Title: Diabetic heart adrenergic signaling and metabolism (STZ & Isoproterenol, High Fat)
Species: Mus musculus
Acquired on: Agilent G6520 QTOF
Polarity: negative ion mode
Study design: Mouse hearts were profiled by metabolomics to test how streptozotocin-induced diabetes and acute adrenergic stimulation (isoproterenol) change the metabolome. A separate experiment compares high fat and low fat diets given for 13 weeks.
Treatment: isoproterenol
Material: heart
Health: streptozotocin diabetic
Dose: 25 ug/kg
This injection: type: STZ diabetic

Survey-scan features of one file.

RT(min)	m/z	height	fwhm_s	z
11.54	217.078	2.0e4	11	-
11.54	173.100	1.3e4	27	1
11.56	893.591	7.0e3	162	-
11.62	762.492	7.6e3	179	-
11.64	894.576	6.1e3	175	-
11.64	187.068	6.0e3	10	-
11.84	151.022	1.1e5	14	1
11.85	225.093	1.5e4	16	1
11.85	108.018	5.8e3	14	-
12.20	381.076	4.6e3	8	1
12.22	135.026	6.2e4	10	1
12.22	279.047	1.0e4	7	1
12.40	245.037	1.7e4	10	1
12.53	286.054	4.9e4	9	1
12.53	359.984	4.4e3	9	1
12.55	166.013	1.4e4	10	1
12.57	145.094	6.9e3	32	1
12.57	195.046	5.2e3	12	-
12.95	59.013	8.3e3	112	-
12.95	138.938	4.6e3	118	-
12.98	220.882	8.7e3	97	-
13.00	236.855	8.9e3	84	-
13.15	154.916	4.2e3	23	-
13.30	154.912	4.3e3	50	-
13.31	324.087	5.0e3	10	1
13.79	167.017	8.1e3	10	-
13.94	154.008	1.3e4	9	1
13.96	169.982	2.5e4	9	1
13.98	303.017	1.5e4	7	1
13.98	287.043	7.6e3	7	1
13.98	114.017	5.1e3	10	-
13.98	362.955	4.8e3	7	1
13.98	340.975	4.3e3	6	-
13.99	132.027	1.8e5	9	1
13.99	115.001	1.2e4	10	1
14.01	376.970	6.0e3	6	1
14.03	317.032	2.5e4	7	1
14.03	301.058	1.2e4	9	1
14.03	339.013	6.3e3	8	1
14.08	375.011	5.5e3	10	1
14.08	203.999	4.6e3	14	-
14.09	146.042	5.2e5	10	1
14.09	128.032	7.1e4	10	1
14.09	102.054	6.4e4	10	1
14.09	331.048	5.3e4	8	1
14.09	183.997	4.6e4	13	1
14.09	315.074	2.3e4	8	1
14.09	369.003	2.1e4	9	1
14.09	353.029	1.6e4	9	1
14.09	390.985	1.4e4	9	1
14.09	406.958	1.1e4	10	1
14.11	168.023	2.4e4	13	-
14.13	239.962	4.4e3	14	-
14.14	241.956	4.7e3	13	-
14.16	257.929	4.4e3	15	-
14.26	236.855	4.6e3	50	-
14.32	220.882	5.5e3	62	-
14.42	428.018	5.5e3	10	1
14.42	138.937	4.4e3	103	-
14.44	540.043	3.8e4	11	1
14.44	577.998	7.7e3	11	1
15.10	239.028	7.6e3	10	1
15.39	289.108	5.1e3	10	1
15.44	445.043	1.7e4	11	1
15.44	387.109	4.7e3	11	-
15.68	344.024	6.7e3	27	-
15.72	328.050	5.6e3	28	-
15.73	168.038	5.0e3	22	-
15.75	306.069	7.3e4	28	1
16.31	140.008	1.1e4	13	1
18.19	233.918	4.9e3	114	-
18.29	425.071	8.3e3	13	1
18.32	286.905	8.6e3	126	-
18.45	318.069	2.4e4	20	1
18.45	288.902	4.4e3	114	-
18.57	232.919	2.3e4	132	-
18.59	208.929	5.7e3	156	-
18.64	224.017	2.2e4	8	1
18.64	124.004	8.9e3	9	-
18.75	188.051	5.9e3	9	-
18.77	218.061	4.6e3	9	-
18.78	613.126	6.2e3	9	1
18.85	174.036	5.1e4	8	-
18.85	130.047	1.1e4	8	-
18.88	606.060	2.4e4	10	1
18.92	204.045	4.6e3	7	-
18.95	147.026	2.5e4	6	1
18.97	129.016	8.7e3	7	-
19.02	289.030	7.7e3	4	-
19.02	187.092	6.1e3	8	1
19.07	600.097	9.3e4	9	1
19.07	314.957	1.1e4	20	1
19.07	622.078	7.7e3	9	1
19.07	386.961	4.3e3	10	1
19.08	115.000	8.1e4	17	1
19.08	275.015	7.9e4	11	1
19.08	274.018	1.9e4	11	-
19.08	135.025	1.7e4	11	1
19.08	308.984	9.8e3	10	1
19.08	279.028	8.8e3	10	1
19.08	349.013	4.7e3	8	-
19.10	133.010	2.3e5	17	1
19.10	71.012	1.8e4	17	-
19.10	236.982	1.6e4	20	-
19.12	565.034	5.7e3	11	1
19.33	560.066	1.6e4	10	1
19.41	229.005	5.4e4	9	1
19.41	96.967	1.5e4	9	-
19.41	138.975	8.8e3	9	-
19.41	459.020	6.4e3	7	1
19.41	270.961	4.6e3	7	-
19.43	384.957	8.3e3	8	1
19.45	401.016	1.1e4	7	1
19.48	171.001	9.0e4	10	1
19.48	343.011	1.2e4	7	1
19.48	248.976	5.2e3	10	1
19.50	784.131	3.1e4	15	1
19.50	326.953	1.8e4	10	1
19.50	212.957	5.7e3	9	-
19.56	265.035	1.4e4	9	-
19.56	289.026	5.5e3	10	-
19.60	259.015	2.6e4	11	1
19.61	210.995	5.3e3	9	-
19.70	382.091	8.9e4	10	1
19.75	357.080	1.2e4	50	1
19.78	709.096	5.8e3	8	1
19.78	322.036	4.4e3	9	-
19.81	304.054	6.7e3	10	-
19.83	611.131	1.7e5	11	1
19.83	323.021	2.1e4	9	1
19.85	633.112	2.1e4	12	1
19.85	305.061	1.3e4	11	2
19.85	306.068	1.2e4	20	1
19.85	649.084	7.5e3	12	1
19.90	288.940	8.5e3	8	1
19.95	208.929	4.3e3	15	-
19.96	232.918	1.8e4	12	-
19.96	286.904	6.4e3	12	-
20.09	561.965	4.9e3	17	1
20.11	245.006	7.5e3	9	1
20.13	361.066	1.5e4	19	-
20.13	404.005	1.1e4	18	-
20.13	425.025	5.2e3	18	-
20.14	134.043	1.1e4	19	1
20.16	501.999	2.3e4	17	1
20.16	716.088	5.8e3	17	-
20.18	579.979	6.1e3	17	1
20.19	368.029	2.6e4	19	1
20.21	450.021	5.0e3	20	1
20.23	384.002	9.8e3	19	1
20.23	731.058	6.9e3	17	-
20.24	715.085	2.1e4	17	-
20.24	210.996	5.9e3	20	-
20.24	1062.141	4.4e3	15	-
20.26	346.049	7.6e5	19	1
20.26	693.104	1.4e5	16	1
20.26	424.024	2.5e4	18	-
20.26	406.010	1.2e4	19	1
20.26	708.123	5.6e3	17	1
20.26	753.061	4.8e3	15	-
20.31	558.052	2.5e4	72	1
20.33	444.023	6.0e4	7	1
20.33	466.004	1.5e4	8	1
20.33	503.989	1.1e4	7	1
20.33	563.975	8.2e3	5	1
20.33	481.977	4.6e3	8	1
20.38	112.934	1.7e4	14	-
20.44	198.913	8.0e3	34	-
20.46	216.923	1.4e4	32	-
20.46	176.932	9.0e3	33	-
20.49	194.939	4.3e3	28	-
20.51	334.871	5.4e3	28	1
20.53	236.897	1.6e4	37	1
20.53	314.879	1.0e4	41	-
20.58	254.907	8.8e3	39	-
20.66	174.942	1.3e4	52	-
20.69	296.864	8.1e3	36	-
20.72	374.839	4.9e3	35	-
20.96	372.849	4.6e3	28	-
20.99	234.908	1.6e4	44	-
20.99	252.917	6.8e3	39	-
21.01	294.874	7.3e3	32	-
21.02	312.884	1.1e4	27	-
21.21	306.069	5.9e3	41	1
21.26	234.914	4.7e3	27	-
21.40	286.905	8.5e3	31	-
21.40	208.929	5.1e3	30	-
21.55	232.918	2.4e4	32	-
21.69	362.042	6.9e4	8	1
21.69	384.023	6.5e3	8	-
21.74	502.983	6.4e3	16	1
21.74	710.082	5.6e3	7	1
21.77	384.986	8.2e3	15	-
21.77	406.992	5.9e3	14	1
21.79	347.032	3.3e5	14	1
21.79	425.007	8.6e3	15	1
21.79	717.052	7.1e3	11	1
21.79	196.899	5.6e3	18	-
21.79	404.988	4.9e3	15	1
21.79	135.027	4.8e3	13	-
